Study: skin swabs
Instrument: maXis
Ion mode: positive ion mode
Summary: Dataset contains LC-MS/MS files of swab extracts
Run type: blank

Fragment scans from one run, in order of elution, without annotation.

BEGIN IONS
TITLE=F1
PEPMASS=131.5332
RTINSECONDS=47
86.100 77
113.060 88
113.960 84
114.087 45
114.972 100
END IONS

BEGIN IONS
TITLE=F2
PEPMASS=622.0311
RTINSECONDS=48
209.937 6
267.941 9
271.936 11
302.955 7
331.956 19
351.965 6
353.906 7
413.980 13
415.937 7
415.973 9
457.981 10
477.975 7
540.015 9
622.028 100
END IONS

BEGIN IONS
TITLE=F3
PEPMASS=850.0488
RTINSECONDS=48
173.993 5
236.956 6
324.931 5
339.941 5
385.728 5
583.975 5
655.974 5
675.977 12
754.667 5
807.927 5
808.000 100
809.002 21
810.018 9
850.044 31
END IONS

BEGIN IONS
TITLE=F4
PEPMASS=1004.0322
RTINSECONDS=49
387.940 8
527.672 9
603.111 18
766.740 8
771.882 7
894.820 5
943.655 11
944.001 100
944.105 10
945.000 44
947.008 8
END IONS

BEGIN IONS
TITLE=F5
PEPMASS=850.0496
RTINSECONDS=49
229.091 6
256.964 7
288.001 6
339.941 5
430.007 6
452.928 8
542.895 7
543.951 7
627.643 6
656.002 5
675.988 8
808.000 100
809.037 11
850.048 31
END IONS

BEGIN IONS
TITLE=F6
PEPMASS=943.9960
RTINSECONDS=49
303.226 13
367.924 14
502.595 8
510.877 4
597.742 10
630.843 4
836.149 6
870.439 6
881.959 11
884.009 9
930.059 7
943.988 100
END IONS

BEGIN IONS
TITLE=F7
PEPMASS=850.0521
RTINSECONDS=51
319.937 4
349.984 6
411.947 5
500.995 4
543.953 9
655.990 4
675.980 9
681.882 6
710.704 4
722.638 5
808.004 100
808.098 5
809.009 13
810.009 9
END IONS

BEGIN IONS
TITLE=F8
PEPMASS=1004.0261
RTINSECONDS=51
154.046 12
157.044 12
320.754 9
500.790 8
640.712 5
656.654 8
738.581 7
749.675 6
922.012 8
943.988 100
944.998 22
945.066 11
946.277 4
957.972 11
END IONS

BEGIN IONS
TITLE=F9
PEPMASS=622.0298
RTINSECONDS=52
227.928 5
247.939 4
248.918 4
249.978 4
256.981 3
267.939 7
309.944 6
354.929 3
371.968 4
373.962 8
415.977 5
455.982 6
540.013 11
622.030 100
END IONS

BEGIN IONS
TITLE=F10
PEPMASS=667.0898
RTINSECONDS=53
270.007 8
291.935 6
329.961 6
368.911 7
442.703 4
540.006 11
549.833 6
558.023 5
559.045 7
593.977 4
622.029 100
622.170 5
623.021 14
623.082 5
END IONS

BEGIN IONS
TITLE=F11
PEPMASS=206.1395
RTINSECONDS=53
121.013 10
128.958 14
170.116 16
206.142 100
END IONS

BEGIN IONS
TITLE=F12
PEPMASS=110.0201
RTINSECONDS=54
89.506 39
89.956 8
98.513 100
END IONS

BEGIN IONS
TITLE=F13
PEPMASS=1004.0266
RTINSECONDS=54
209.100 17
229.120 13
390.656 14
477.245 6
484.741 12
662.520 6
680.837 10
734.863 12
910.596 13
911.939 3
938.670 7
943.992 100
945.011 9
946.026 9
END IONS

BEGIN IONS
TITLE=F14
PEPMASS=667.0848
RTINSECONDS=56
169.951 7
229.895 5
229.924 11
332.931 4
351.960 5
354.943 6
391.981 5
411.994 6
540.006 8
622.028 100
622.092 8
623.024 14
624.030 8
651.820 6
END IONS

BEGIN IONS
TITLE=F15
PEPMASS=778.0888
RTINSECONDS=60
157.083 31
317.937 13
334.134 23
337.826 16
389.975 16
429.956 13
462.817 17
469.969 14
470.975 17
561.972 48
582.791 14
655.960 11
693.998 100
736.038 37
END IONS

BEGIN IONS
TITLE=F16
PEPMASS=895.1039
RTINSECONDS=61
337.950 13
369.936 15
452.963 10
471.856 8
543.923 15
675.975 33
744.633 7
808.000 100
808.166 17
809.008 16
850.008 25
850.057 43
850.124 9
851.043 14
END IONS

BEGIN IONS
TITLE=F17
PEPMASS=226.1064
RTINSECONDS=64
97.968 33
184.984 23
226.106 100
END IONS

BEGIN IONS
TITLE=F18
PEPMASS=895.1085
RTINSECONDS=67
299.936 18
319.935 18
340.925 13
431.948 15
440.001 16
563.968 27
655.539 13
655.980 18
675.988 29
807.998 100
808.270 14
809.008 17
850.047 36
851.055 18
END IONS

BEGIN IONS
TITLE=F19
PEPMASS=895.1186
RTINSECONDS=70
337.945 13
377.800 11
562.815 8
583.969 11
604.966 16
655.970 20
675.965 9
696.990 9
714.714 9
786.567 13
808.012 100
808.111 11
850.041 46
851.044 13
END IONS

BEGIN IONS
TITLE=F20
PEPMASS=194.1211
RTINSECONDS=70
170.971 100
END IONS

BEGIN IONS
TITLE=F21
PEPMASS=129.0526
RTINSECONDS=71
98.516 100
END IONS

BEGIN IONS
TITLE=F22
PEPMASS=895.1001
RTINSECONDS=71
173.982 22
245.954 18
299.928 18
363.942 14
390.990 14
430.110 15
523.961 21
675.980 17
695.989 15
808.001 100
808.996 21
850.071 24
851.057 14
851.170 16
END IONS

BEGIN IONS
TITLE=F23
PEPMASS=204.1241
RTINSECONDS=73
101.061 33
128.949 32
145.929 34
151.074 16
174.112 100
174.181 15
175.123 34
186.107 38
187.143 10
END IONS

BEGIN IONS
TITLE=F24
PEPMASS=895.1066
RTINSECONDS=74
292.920 8
304.048 9
340.922 11
431.943 8
524.924 8
563.959 9
675.975 15
677.000 8
807.998 100
808.197 9
808.984 7
809.014 7
850.053 47
851.059 17
END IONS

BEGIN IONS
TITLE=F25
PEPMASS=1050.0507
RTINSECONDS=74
129.053 100
130.056 9
130.876 2
181.080 9
281.211 10
282.012 16
489.901 11
907.664 9
943.966 13
END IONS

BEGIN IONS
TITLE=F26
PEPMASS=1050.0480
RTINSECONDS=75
124.036 9
128.082 10
129.052 100
139.076 12
198.084 11
652.728 8
694.474 8
749.816 5
768.713 4
859.578 6
864.614 5
1005.969 7
END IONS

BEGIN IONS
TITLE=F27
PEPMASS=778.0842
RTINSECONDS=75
297.927 28
303.965 21
324.929 21
469.896 22
469.961 34
479.996 26
513.873 23
561.962 33
597.575 27
680.602 21
685.789 22
693.999 100
694.992 40
736.026 36
END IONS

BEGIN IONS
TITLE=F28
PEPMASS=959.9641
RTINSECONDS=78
258.963 28
348.975 21
433.874 26
442.899 22
460.985 27
471.989 22
663.190 20
691.481 17
791.775 17
899.717 18
915.956 17
922.017 27
958.002 20
959.959 100
END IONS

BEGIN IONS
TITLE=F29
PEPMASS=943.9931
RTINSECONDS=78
296.196 12
488.696 4
526.782 6
614.730 8
630.791 8
715.816 7
732.707 5
752.799 2
765.815 4
859.633 5
885.668 9
941.006 9
943.993 100
END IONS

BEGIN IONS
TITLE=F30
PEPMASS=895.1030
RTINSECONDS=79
228.126 15
378.043 20
413.920 15
427.847 18
452.933 15
543.959 14
597.819 15
696.009 21
808.001 100
809.005 28
809.988 13
850.049 62
850.742 15
851.050 27
END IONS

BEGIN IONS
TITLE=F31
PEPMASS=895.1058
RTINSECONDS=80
279.158 16
288.003 10
319.928 14
429.973 18
451.943 8
486.705 9
589.772 8
675.960 11
676.045 10
808.003 100
808.995 16
810.004 15
850.044 49
851.043 8
END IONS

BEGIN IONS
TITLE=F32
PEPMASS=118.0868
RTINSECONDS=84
91.053 28
118.088 100
END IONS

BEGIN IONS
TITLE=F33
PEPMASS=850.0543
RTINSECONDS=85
175.985 5
185.954 5
224.088 5
358.926 4
388.989 5
411.935 4
431.951 10
543.959 12
563.971 8
677.950 4
769.121 4
808.001 100
809.012 7
850.050 29
END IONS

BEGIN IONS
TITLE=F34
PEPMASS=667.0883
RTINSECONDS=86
227.928 7
331.952 12
333.955 5
393.975 5
413.975 13
421.813 6
423.966 6
477.990 4
498.986 7
540.005 11
540.073 7
622.029 100
623.027 17
624.040 6
END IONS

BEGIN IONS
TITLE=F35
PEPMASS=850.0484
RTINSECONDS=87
246.919 9
249.893 10
254.964 7
304.960 8
320.102 7
456.754 8
471.960 7
523.914 7
543.964 12
655.969 10
675.997 9
808.001 100
808.999 23
850.049 23
END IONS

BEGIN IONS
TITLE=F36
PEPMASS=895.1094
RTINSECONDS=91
251.961 12
280.053 14
318.924 11
584.729 12
655.965 29
676.012 18
676.967 12
721.788 19
807.996 100
809.025 34
812.936 19
850.006 13
850.057 34
851.042 13
END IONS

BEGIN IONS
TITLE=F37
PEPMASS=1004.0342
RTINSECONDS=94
80.947 8
140.069 16
397.783 9
489.676 7
684.677 6
800.053 5
885.805 7
904.052 6
920.342 9
943.991 100
945.012 27
946.002 9
949.703 6
987.028 9
END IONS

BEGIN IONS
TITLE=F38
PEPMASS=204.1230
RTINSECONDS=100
76.077 21
121.094 10
145.927 18
163.940 9
174.118 29
176.988 7
188.125 12
204.122 100
END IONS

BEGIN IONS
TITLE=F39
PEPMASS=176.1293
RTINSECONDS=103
106.992 18
133.061 18
133.977 24
135.905 14
158.004 15
158.114 21
158.962 16
176.132 100
END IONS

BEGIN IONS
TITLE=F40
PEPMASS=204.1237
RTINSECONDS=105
75.064 26
76.076 21
144.066 23
146.081 23
159.004 4
162.999 23
163.940 23
176.125 18
186.107 24
186.959 11
187.117 13
204.126 100
END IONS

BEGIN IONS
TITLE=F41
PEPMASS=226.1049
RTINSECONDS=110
145.930 25
184.960 16
186.949 19
191.164 32
226.107 100
END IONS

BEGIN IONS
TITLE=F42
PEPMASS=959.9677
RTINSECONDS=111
428.892 16
432.942 18
464.971 21
511.174 19
577.667 17
644.010 10
677.966 21
782.510 18
818.559 8
921.990 10
922.033 14
922.897 8
958.014 29
959.978 100
END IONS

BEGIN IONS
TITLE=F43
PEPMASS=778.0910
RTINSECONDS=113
355.855 26
429.954 15
450.964 15
476.749 16
521.975 22
536.941 17
561.962 18
580.928 14
668.608 15
693.997 100
695.024 43
736.057 35
761.374 26
778.081 24
END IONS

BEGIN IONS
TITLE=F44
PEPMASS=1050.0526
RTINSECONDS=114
126.078 16
129.052 100
130.056 39
292.824 18
466.781 9
675.757 15
728.448 12
736.795 14
821.499 9
838.511 6
924.766 15
943.997 9
1005.952 5
1006.920 9
END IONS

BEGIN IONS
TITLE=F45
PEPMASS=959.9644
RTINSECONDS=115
474.723 10
521.158 18
677.983 20
763.640 13
833.919 10
854.747 10
863.673 17
922.015 11
957.938 12
957.982 34
959.963 100
END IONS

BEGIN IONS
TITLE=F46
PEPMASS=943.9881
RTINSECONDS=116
213.975 5
270.831 5
366.870 5
404.054 9
496.784 4
619.679 4
673.969 7
705.013 4
750.574 4
751.582 12
788.359 8
799.523 7
844.752 7
943.988 100
END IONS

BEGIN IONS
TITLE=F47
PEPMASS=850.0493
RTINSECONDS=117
359.951 7
402.960 6
420.001 7
440.973 9
471.994 7
477.760 6
507.732 6
615.720 6
675.977 25
717.968 7
808.000 100
809.000 14
845.495 6
850.046 51
END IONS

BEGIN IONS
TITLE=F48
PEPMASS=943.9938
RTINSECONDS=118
226.104 8
397.315 11
449.988 17
473.047 8
529.812 13
765.736 9
779.596 9
808.978 4
890.581 12
944.000 100
END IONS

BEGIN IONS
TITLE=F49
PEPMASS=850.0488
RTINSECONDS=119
225.941 7
227.929 7
236.962 6
245.937 6
261.959 7
287.991 8
319.931 7
359.948 7
411.939 9
471.968 5
563.957 7
676.970 5
807.999 100
808.992 15
END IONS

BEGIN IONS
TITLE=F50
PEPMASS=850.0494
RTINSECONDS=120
235.971 6
248.918 4
299.923 5
319.934 5
359.954 6
441.991 5
563.961 7
635.992 6
656.006 6
676.986 7
808.003 100
808.998 15
809.063 5
850.043 10
END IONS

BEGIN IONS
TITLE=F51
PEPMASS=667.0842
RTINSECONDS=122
201.065 9
247.934 9
248.922 14
271.934 10
311.937 8
312.168 7
351.961 8
455.990 9
478.005 7
496.010 6
540.011 11
612.994 6
622.029 100
623.034 17
END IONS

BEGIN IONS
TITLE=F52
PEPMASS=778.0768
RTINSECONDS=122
226.104 27
409.970 11
457.762 28
472.944 24
485.988 15
561.978 16
578.036 10
693.983 100
695.032 21
736.043 40
736.193 17
762.628 9
END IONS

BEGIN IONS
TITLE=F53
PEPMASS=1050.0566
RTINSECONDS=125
129.053 100
280.782 17
409.971 17
461.999 28
498.862 19
539.882 16
602.673 21
608.868 23
873.671 20
922.344 19
945.001 23
1006.013 19
1006.963 15
1029.912 16
END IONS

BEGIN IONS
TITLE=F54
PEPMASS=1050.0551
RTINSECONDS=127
129.053 100
130.061 7
430.946 7
496.599 11
567.842 11
611.801 7
769.949 4
808.005 7
1005.990 5
1006.984 5
END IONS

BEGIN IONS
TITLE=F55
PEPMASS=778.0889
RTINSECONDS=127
266.864 15
283.983 14
289.779 18
293.831 15
388.983 19
431.828 15
449.963 25
466.936 13
510.924 12
541.964 14
561.985 30
611.826 14
694.006 100
736.011 12
END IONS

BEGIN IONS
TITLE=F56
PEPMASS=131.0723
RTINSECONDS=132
110.011 100
113.062 82
113.963 45
114.052 36
END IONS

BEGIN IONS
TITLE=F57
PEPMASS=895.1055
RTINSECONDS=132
226.099 22
227.934 18
242.099 33
292.918 15
299.927 21
416.995 16
431.940 15
493.907 21
571.232 15
690.843 14
690.986 17
808.005 100
809.013 52
850.064 48
END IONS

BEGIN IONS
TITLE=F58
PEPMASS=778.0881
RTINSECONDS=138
183.955 17
250.810 17
317.937 18
320.918 12
429.945 18
433.681 12
433.966 14
474.857 21
548.808 22
561.979 23
621.989 16
693.983 100
694.968 17
736.052 18
END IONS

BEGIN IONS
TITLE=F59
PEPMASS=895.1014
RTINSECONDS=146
228.911 47
314.874 16
408.987 20
533.005 24
563.979 18
574.841 15
624.962 20
655.983 24
675.987 25
807.890 15
807.992 100
808.063 21
850.058 48
851.250 18
END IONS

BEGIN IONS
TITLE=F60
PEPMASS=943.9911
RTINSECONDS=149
226.109 7
274.829 11
364.904 10
368.907 11
428.068 9
450.776 17
617.976 9
687.676 10
791.148 8
818.532 7
838.633 7
845.797 9
902.001 8
943.993 100
END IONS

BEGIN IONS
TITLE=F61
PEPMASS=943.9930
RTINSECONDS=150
129.049 6
198.118 11
228.110 6
262.087 5
524.558 4
624.741 7
628.462 4
734.780 5
855.878 5
862.606 4
943.987 100
END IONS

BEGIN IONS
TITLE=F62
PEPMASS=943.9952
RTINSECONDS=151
621.734 7
622.080 5
649.117 7
661.776 11
665.864 7
668.745 5
698.894 5
762.891 10
787.689 5
878.059 6
898.036 7
906.392 7
928.582 5
943.991 100
END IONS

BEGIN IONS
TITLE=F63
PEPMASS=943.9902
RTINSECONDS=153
308.862 14
430.224 15
585.709 11
642.040 22
643.596 15
694.753 17
808.778 23
850.732 15
867.850 15
943.994 100
END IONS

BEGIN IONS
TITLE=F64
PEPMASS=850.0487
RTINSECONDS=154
227.001 6
228.130 6
237.972 8
289.945 5
299.927 12
328.966 7
431.934 8
543.963 15
655.971 7
675.984 12
808.000 100
808.138 5
809.002 27
850.046 18
END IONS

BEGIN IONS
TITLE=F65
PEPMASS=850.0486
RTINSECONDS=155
175.983 7
219.149 7
227.927 10
245.937 10
247.009 8
319.917 8
324.890 8
359.950 8
543.963 7
563.964 12
675.992 20
807.998 100
808.094 9
809.014 28
END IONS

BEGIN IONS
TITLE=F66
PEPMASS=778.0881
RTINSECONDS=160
168.043 21
225.929 30
297.938 35
317.931 26
327.974 22
349.888 20
517.068 32
561.971 19
587.788 23
615.016 24
693.990 100
694.987 40
736.025 23
778.095 64
END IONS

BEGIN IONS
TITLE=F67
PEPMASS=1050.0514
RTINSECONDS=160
125.037 27
126.054 44
129.052 100
129.883 11
240.131 8
271.052 17
601.133 12
608.722 11
636.074 21
650.885 13
697.720 18
698.852 8
918.413 13
1007.968 14
END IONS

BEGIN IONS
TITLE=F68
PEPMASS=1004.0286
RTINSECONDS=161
80.945 27
86.909 21
497.821 15
582.715 12
643.990 16
659.833 16
681.060 25
735.562 28
747.894 16
765.780 21
866.193 17
922.003 10
943.989 100
945.003 58
END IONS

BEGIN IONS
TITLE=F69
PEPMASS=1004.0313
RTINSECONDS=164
347.040 11
566.791 7
632.931 7
737.844 6
750.977 4
753.787 10
846.667 9
873.713 5
943.993 100
944.993 38
945.997 16
958.029 3
END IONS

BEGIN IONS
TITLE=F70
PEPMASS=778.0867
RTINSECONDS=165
157.083 23
449.960 34
452.915 31
458.021 20
477.667 30
521.933 25
563.962 22
572.768 28
577.066 22
616.938 21
693.941 23
693.993 100
736.032 44
778.076 27
END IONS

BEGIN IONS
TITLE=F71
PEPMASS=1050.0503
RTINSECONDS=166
129.052 100
275.029 11
416.863 8
519.876 12
615.745 11
660.858 8
677.961 8
743.888 7
787.005 11
875.442 11
944.643 8
1006.955 12
1024.416 8
1046.971 9
END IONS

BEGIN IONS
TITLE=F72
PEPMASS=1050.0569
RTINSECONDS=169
129.054 100
224.092 18
226.109 12
566.196 8
634.159 7
635.976 21
640.895 7
659.882 15
744.819 9
783.624 8
854.889 9
931.623 9
943.985 10
953.872 16
END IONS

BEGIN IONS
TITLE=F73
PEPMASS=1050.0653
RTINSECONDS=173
129.052 100
130.056 17
130.136 20
394.937 7
506.049 12
517.048 8
536.900 10
567.769 14
582.583 10
659.994 12
755.122 7
808.116 9
943.998 9
1005.983 9
END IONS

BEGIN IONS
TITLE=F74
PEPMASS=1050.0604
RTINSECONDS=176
129.052 100
129.104 26
256.113 16
283.960 15
528.870 21
539.928 14
636.279 17
677.976 10
701.730 8
715.629 8
872.014 11
873.741 11
943.986 12
957.959 16
END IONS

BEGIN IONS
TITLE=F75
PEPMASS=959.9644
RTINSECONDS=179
229.925 14
569.955 21
666.586 13
696.806 16
713.967 18
742.056 13
745.349 18
789.071 12
807.591 13
827.002 10
956.234 12
957.997 32
958.087 15
959.972 100
END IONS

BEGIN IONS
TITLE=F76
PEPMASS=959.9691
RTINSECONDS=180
113.064 26
228.118 20
252.953 23
403.126 33
537.813 27
565.959 15
571.871 18
597.031 30
671.197 15
720.107 15
723.934 15
745.881 27
957.989 42
959.979 100
END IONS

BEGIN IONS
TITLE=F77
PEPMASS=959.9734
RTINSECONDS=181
222.078 55
388.011 57
484.204 51
558.142 42
628.626 46
654.664 48
693.708 73
814.504 44
825.956 51
846.013 54
887.450 100
889.512 60
921.991 68
957.769 42
END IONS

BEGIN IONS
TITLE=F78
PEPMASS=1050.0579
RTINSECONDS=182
128.069 20
129.052 100
228.127 20
278.826 16
419.239 12
615.370 16
702.684 13
778.528 14
813.958 18
879.605 16
895.505 12
908.686 16
1005.958 14
1047.997 16
END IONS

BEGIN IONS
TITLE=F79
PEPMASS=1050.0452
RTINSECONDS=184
129.054 100
297.231 29
347.986 38
421.324 21
488.084 20
505.815 14
580.978 16
740.878 17
785.851 24
896.461 29
920.844 17
943.979 17
957.979 16
1005.939 28
END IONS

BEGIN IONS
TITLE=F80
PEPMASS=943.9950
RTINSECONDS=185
258.840 6
284.096 6
346.907 5
356.851 7
360.004 8
399.839 12
420.132 11
423.958 5
638.873 4
723.882 5
742.880 10
744.913 6
848.653 5
943.989 100
END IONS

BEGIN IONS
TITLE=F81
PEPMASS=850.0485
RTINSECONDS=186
229.118 9
235.016 11
248.917 9
339.937 10
410.996 8
416.210 9
431.944 10
471.967 9
583.966 8
655.968 14
675.980 18
807.997 100
809.011 22
850.054 44
END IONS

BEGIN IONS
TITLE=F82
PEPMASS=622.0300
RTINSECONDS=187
235.016 3
267.940 6
269.930 4
289.946 5
290.929 4
331.958 10
333.949 3
334.937 5
352.944 5
413.981 4
458.990 3
540.025 14
558.011 6
622.029 100
END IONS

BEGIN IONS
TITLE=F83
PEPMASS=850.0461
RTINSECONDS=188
175.099 12
319.928 10
471.915 11
471.969 11
481.974 8
655.974 12
675.973 21
690.878 11
807.785 9
807.992 100
809.003 20
810.002 13
810.985 9
850.053 32
END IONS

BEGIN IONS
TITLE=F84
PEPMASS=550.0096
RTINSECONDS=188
120.039 23
144.111 24
174.989 30
213.987 20
306.941 19
342.922 20
410.055 21
433.279 20
510.499 23
527.003 100
527.347 18
527.501 19
538.492 20
540.223 19
END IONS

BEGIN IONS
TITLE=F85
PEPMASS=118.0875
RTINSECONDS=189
117.824 5
118.065 16
118.087 100
END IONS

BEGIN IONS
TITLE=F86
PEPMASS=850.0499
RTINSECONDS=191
162.015 10
164.957 10
211.971 9
266.932 7
290.005 10
299.928 15
319.932 12
399.972 10
675.991 17
677.978 7
792.450 7
807.996 100
809.003 19
850.045 52
END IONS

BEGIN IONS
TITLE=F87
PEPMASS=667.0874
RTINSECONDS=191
217.942 7
226.102 12
228.909 7
266.987 8
306.939 11
396.965 8
477.983 10
481.030 8
502.938 6
540.006 14
571.550 11
572.759 6
622.027 100
623.046 14
END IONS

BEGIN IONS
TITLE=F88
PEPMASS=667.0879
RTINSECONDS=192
227.935 14
254.928 13
271.931 11
320.862 11
349.966 10
366.952 13
415.977 13
460.023 10
524.264 15
527.778 10
540.007 13
622.035 100
623.008 16
623.052 16
END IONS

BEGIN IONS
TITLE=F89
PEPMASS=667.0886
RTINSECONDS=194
115.038 14
226.107 19
250.915 14
268.923 11
371.984 15
393.967 17
423.974 8
540.041 16
558.007 13
577.041 10
622.034 100
623.030 42
630.986 9
633.635 9
END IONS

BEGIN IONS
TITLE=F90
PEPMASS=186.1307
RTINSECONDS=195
89.039 4
127.091 29
131.082 3
137.995 34
141.957 22
145.101 40
146.108 24
163.114 100
END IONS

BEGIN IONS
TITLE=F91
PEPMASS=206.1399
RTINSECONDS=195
102.050 15
119.058 15
125.986 19
126.062 11
143.996 15
206.141 100
END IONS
